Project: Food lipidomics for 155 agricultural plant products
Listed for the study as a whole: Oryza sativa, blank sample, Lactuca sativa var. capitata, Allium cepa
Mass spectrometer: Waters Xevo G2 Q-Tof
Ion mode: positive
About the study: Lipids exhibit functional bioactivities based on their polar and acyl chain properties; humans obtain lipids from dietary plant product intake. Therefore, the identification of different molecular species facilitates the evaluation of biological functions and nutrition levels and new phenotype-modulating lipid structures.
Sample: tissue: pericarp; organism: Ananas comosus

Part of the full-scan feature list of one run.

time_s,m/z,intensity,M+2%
305,669.557,6.6e2,-
305,737.496,3.9e2,-
306,693.527,1.0e3,-
306,815.644,1.0e3,-
306,688.474,9.6e2,-
306,956.341,6.3e2,-
306,801.627,6.1e2,-
306,704.604,4.6e2,-
307,807.594,1.6e3,-
307,190.956,9.1e2,-
307,795.563,6.1e2,-
308,1182.814,1.7e3,-
308,562.522,9.8e2,-
308,651.587,9.6e2,-
308,499.472,9.4e2,-
308,816.635,7.1e2,-
308,800.606,5.5e2,-
308,845.624,3.7e2,-
310,619.529,1.6e3,-
310,623.614,1.3e3,-
310,678.606,1.3e3,-
310,650.573,1.0e3,-
310,147.931,1.0e3,-
310,712.503,5.6e2,-
310,706.589,4.6e2,-
310,657.479,4.5e2,-
310,610.620,4.2e2,-
311,814.622,1.6e3,-
311,677.588,7.7e2,-
311,563.514,4.5e2,-
312,714.501,1.6e3,-
312,719.540,9.5e2,-
312,780.563,7.8e2,-
312,712.478,6.3e2,-
312,908.516,1.1e3,-
312,889.557,8.7e2,-
312,678.580,6.3e2,-
312,732.630,5.7e2,-
312,765.904,5.5e2,-
313,871.617,1.2e3,-
313,686.626,9.5e2,-
313,1377.924,6.4e2,-
313,1093.842,5.4e2,-
313,911.963,4.8e2,-
313,765.877,4.8e2,-
313,780.541,4.5e2,-
313,1380.882,4.4e2,-
313,884.525,3.9e2,-
314,1375.897,1.3e3,-
314,766.565,1.2e3,-
314,897.628,4.1e2,-
314,944.610,1.4e3,-
315,1000.748,9.4e2,-
315,678.596,9.3e2,-
315,575.499,6.1e2,-
315,829.681,6.0e2,-
315,571.446,5.1e2,-
315,757.546,4.4e2,-
315,125.106,3.8e2,-
315,720.536,3.7e2,-
316,683.629,1.6e3,-
316,1001.733,8.4e2,-
316,751.211,8.3e2,-
316,570.444,4.8e2,-
316,620.523,4.8e2,-
316,868.692,4.1e2,-
316,689.472,3.8e2,-
316,677.579,7.3e2,-
316,758.590,6.5e2,-
317,580.544,9.7e2,-
317,569.508,6.5e2,-
317,841.647,6.2e2,-
317,673.488,5.7e2,-
317,974.726,4.3e2,-
317,882.647,3.9e2,-
318,1018.752,1.5e3,-
318,980.741,8.4e2,-
319,765.570,7.7e2,-
319,1024.695,6.2e2,-
319,1054.855,5.7e2,-
319,715.495,5.6e2,-
319,882.932,3.8e2,-
320,808.647,7.0e2,-
320,1023.705,6.5e2,-
320,588.551,6.1e2,-
320,129.101,4.8e2,-
320,765.585,4.7e2,-
320,815.657,4.2e2,-
320,183.151,4.0e2,-
320,1052.874,9.0e2,-
320,868.607,7.2e2,-
320,834.608,4.0e2,-
320,697.470,3.6e2,-
321,624.541,1.6e3,-
321,535.428,8.6e2,-
321,736.533,1.0e3,-
321,829.648,1.0e3,-
321,787.594,9.3e2,-
321,427.377,4.0e2,-
322,849.717,1.5e3,-
322,721.860,1.4e3,-
322,718.529,1.3e3,-
322,651.553,1.0e3,-
322,737.205,9.6e2,-
322,544.465,9.2e2,-
322,842.679,8.3e2,-
322,762.594,6.7e2,-
322,427.367,6.1e2,-
322,774.600,5.8e2,-
322,279.162,4.5e2,-
322,695.460,3.8e2,-
322,684.186,1.3e3,-
322,685.202,1.3e3,-
322,552.424,1.1e3,-
322,858.630,8.6e2,-
322,1196.820,1.4e3,-
322,814.638,1.1e3,-
322,727.606,1.0e3,-
322,656.609,8.2e2,-
322,575.496,7.1e2,-
322,729.608,5.4e2,-
323,728.627,1.6e3,-
323,684.214,1.3e3,-
323,761.599,1.2e3,-
323,800.637,1.1e3,-
323,627.567,8.0e2,-
323,801.657,6.6e2,-
324,596.525,1.1e3,-
324,714.506,1.1e3,-
324,682.592,1.1e3,-
324,721.869,8.9e2,-
324,756.629,8.1e2,-
324,655.611,7.4e2,-
324,634.487,6.8e2,-
324,870.694,4.5e2,-
325,170.130,1.1e3,-
325,819.581,6.0e2,-
325,712.504,5.9e2,-
325,668.588,5.9e2,-
325,788.587,4.4e2,-
325,664.616,4.2e2,-
327,848.653,1.6e3,-
327,804.920,1.2e3,-
327,1051.774,7.7e2,-
327,756.644,7.7e2,-
327,188.957,7.1e2,-
327,816.666,5.1e2,-
327,884.635,4.7e2,-
327,139.118,4.7e2,-
327,717.517,4.6e2,-
328,849.671,1.1e3,-
328,693.177,5.8e2,-
328,551.432,4.9e2,-
328,996.742,4.1e2,-
328,976.741,3.9e2,-
329,545.506,1.6e3,-
329,784.580,1.3e3,-
329,1019.793,8.0e2,-
329,786.658,7.1e2,-
329,682.619,6.9e2,-
329,748.612,5.7e2,-
329,996.792,5.1e2,-
329,722.639,4.8e2,-
329,825.689,4.8e2,-
329,536.428,4.1e2,-
329,1007.761,3.7e2,-
329,575.477,1.3e3,-
329,875.529,1.1e3,-
329,679.598,9.0e2,-
329,1029.754,8.1e2,-
329,673.477,7.9e2,-
329,1020.777,7.6e2,-
330,840.671,1.1e3,-
330,692.846,1.0e3,-
330,621.543,9.8e2,-
330,785.594,8.9e2,-
330,717.544,6.6e2,-
330,805.243,5.2e2,-
331,651.557,1.4e3,-
331,1044.755,1.2e3,-
331,789.904,1.2e3,-
331,841.687,8.5e2,-
331,727.621,8.3e2,-
331,708.611,5.8e2,-
331,887.577,5.3e2,-
331,805.264,4.9e2,-
332,1035.782,1.2e3,-
332,691.508,1.2e3,-
332,666.604,9.5e2,-
332,812.626,7.4e2,-
332,715.497,5.9e2,-
332,689.499,4.9e2,-
332,842.655,4.5e2,-
333,964.794,1.6e3,-
333,1007.741,8.9e2,-
333,694.593,6.5e2,-
333,894.620,6.1e2,-
333,1049.713,5.2e2,-
333,814.624,5.0e2,-
333,681.623,4.8e2,-
334,681.616,1.5e3,-
334,965.814,8.6e2,-
334,190.959,8.2e2,-
334,1008.731,8.0e2,-
334,171.149,6.5e2,-
334,643.532,1.6e3,-
334,1038.700,1.2e3,-
334,678.166,1.0e3,-
334,776.223,7.6e2,-
334,427.383,5.9e2,-
334,715.518,4.8e2,-
334,754.659,4.5e2,-
334,151.124,3.7e2,-
335,830.683,1.2e3,-
335,1037.716,9.1e2,-
335,551.414,8.8e2,-
335,817.656,8.2e2,-
335,697.468,5.0e2,-
335,427.368,4.4e2,-
335,604.539,1.2e3,-
335,643.521,1.0e3,-
335,652.595,6.4e2,-
335,575.506,5.4e2,-
335,663.830,3.7e2,-
336,680.620,1.4e3,-
336,802.617,8.5e2,-
336,776.574,5.7e2,-
336,580.545,5.3e2,-
336,712.599,4.4e2,-
336,575.495,4.0e2,-
336,659.504,3.9e2,-
336,985.725,1.6e3,-
336,829.688,1.2e3,-
336,820.675,8.1e2,-
336,850.679,6.3e2,-
336,987.233,5.5e2,-
336,964.699,4.0e2,-
336,1154.351,4.0e2,-
336,886.556,1.4e3,-
336,664.566,9.8e2,-
336,111.092,8.5e2,-
336,392.287,5.3e2,-
336,156.139,4.6e2,-
336,843.668,3.9e2,-
336,1008.230,8.9e2,-
337,718.537,1.5e3,-
337,829.697,9.9e2,-
337,594.591,8.7e2,-
337,693.536,6.4e2,-
337,1021.764,5.3e2,-
337,663.162,4.6e2,-
337,183.148,4.6e2,-
337,677.838,4.3e2,-
337,695.467,4.0e2,-
337,776.234,9.3e2,-
337,858.694,8.3e2,-
337,1131.827,6.8e2,-
337,936.661,5.7e2,-
337,788.597,8.8e2,-
337,1021.781,5.4e2,-
337,652.666,4.1e2,-
337,577.526,3.7e2,-
338,828.691,1.4e3,-
338,640.620,1.3e3,-
338,782.562,6.8e2,-
338,717.519,6.6e2,-
338,1025.723,6.3e2,-
338,761.894,5.5e2,-
338,814.628,5.2e2,-
338,697.495,5.2e2,-
338,468.481,4.8e2,-
338,594.602,1.3e3,-
338,716.528,1.0e3,-
338,673.476,4.8e2,-
338,659.515,4.5e2,-
338,789.620,4.9e2,-
338,149.024,1.1e3,-
338,626.579,8.9e2,-
339,1109.809,7.2e2,-
339,1132.331,6.5e2,-
339,859.647,8.5e2,-
339,190.960,8.2e2,-
339,651.651,7.7e2,-
339,452.486,7.2e2,-
339,684.645,6.1e2,-
339,627.564,4.8e2,-
339,678.637,3.6e2,-
339,147.933,1.0e3,-
339,601.543,7.1e2,-
339,693.507,6.2e2,-
339,787.607,6.2e2,-
339,756.531,6.0e2,-
339,782.550,5.0e2,-
339,861.656,4.0e2,-
339,602.538,3.8e2,-
339,964.728,5.8e2,-
339,941.686,3.9e2,-
340,920.774,1.5e3,-
340,964.716,1.0e3,-
340,1110.287,9.9e2,-
340,859.633,8.1e2,-
340,719.538,6.1e2,-
340,761.673,5.8e2,-
340,785.588,5.7e2,-
340,553.436,5.1e2,-
340,671.618,4.5e2,-
340,509.491,8.4e2,-
340,1045.767,8.2e2,-
340,1110.814,7.4e2,-
340,628.548,7.1e2,-
340,738.567,4.4e2,-
340,946.574,4.0e2,-
340,747.573,3.9e2,-
340,629.569,3.8e2,-
341,1045.782,1.3e3,-
341,718.524,1.3e3,-
341,549.487,8.8e2,-
341,632.589,7.9e2,-
341,760.655,7.5e2,-
341,856.668,6.7e2,-
341,942.688,5.8e2,-
341,631.586,5.3e2,-
341,864.682,5.3e2,-
341,628.536,4.6e2,-
341,716.669,9.9e2,-
341,860.641,6.9e2,-
341,567.418,6.7e2,-
341,736.642,6.7e2,-
341,1072.768,4.6e2,-
341,886.652,1.7e3,-
341,692.523,1.5e3,-
341,759.565,7.4e2,-
341,1109.791,6.7e2,-
341,673.485,5.2e2,-
341,884.708,4.0e2,-
341,701.505,3.9e2,-
341,1044.775,1.5e3,-
341,1110.310,8.5e2,-
341,920.785,8.1e2,-
341,760.682,5.8e2,-
341,575.507,5.4e2,-
342,862.679,1.5e3,-
342,683.646,1.2e3,-
342,171.150,9.2e2,-
342,843.610,3.9e2,-
342,917.559,8.0e2,-
342,859.649,8.0e2,-
342,882.709,7.2e2,-
342,632.579,5.8e2,-
342,631.572,5.8e2,-
342,739.545,5.6e2,-
342,664.602,5.1e2,-
342,1000.737,4.5e2,-
342,678.648,4.4e2,-
342,812.635,4.3e2,-
342,761.583,9.2e2,-
342,1046.785,7.1e2,-
342,683.624,5.8e2,-
342,918.581,5.0e2,-
342,699.502,4.9e2,-
342,698.663,3.9e2,-
342,822.662,1.1e3,-
342,979.757,1.0e3,-
342,786.582,9.1e2,-
342,714.483,7.2e2,-
342,856.682,6.9e2,-
342,183.151,4.6e2,-
342,1089.310,4.2e2,-
342,642.546,4.1e2,-
343,758.560,1.1e3,-
343,169.133,7.6e2,-
343,898.685,7.5e2,-
343,567.434,5.9e2,-
343,552.439,5.5e2,-
343,454.380,4.1e2,-
343,545.460,4.0e2,-
343,782.549,3.8e2,-
343,788.609,7.5e2,-
343,811.619,5.5e2,-
343,687.600,5.0e2,-
343,207.158,4.0e2,-
343,888.685,3.8e2,-
343,862.613,3.7e2,-
343,941.699,1.6e3,-
343,453.370,1.4e3,-
343,732.201,1.2e3,-
343,1087.787,1.0e3,-
343,978.730,9.2e2,-
343,655.547,8.1e2,-
343,843.938,5.4e2,-
343,726.641,4.6e2,-
343,1021.759,4.4e2,-
344,861.724,1.5e3,-
344,551.425,7.5e2,-
344,656.537,6.6e2,-
344,719.547,5.3e2,-
344,877.613,4.6e2,-
344,694.541,4.3e2,-
344,679.644,3.9e2,-
344,128.107,3.8e2,-
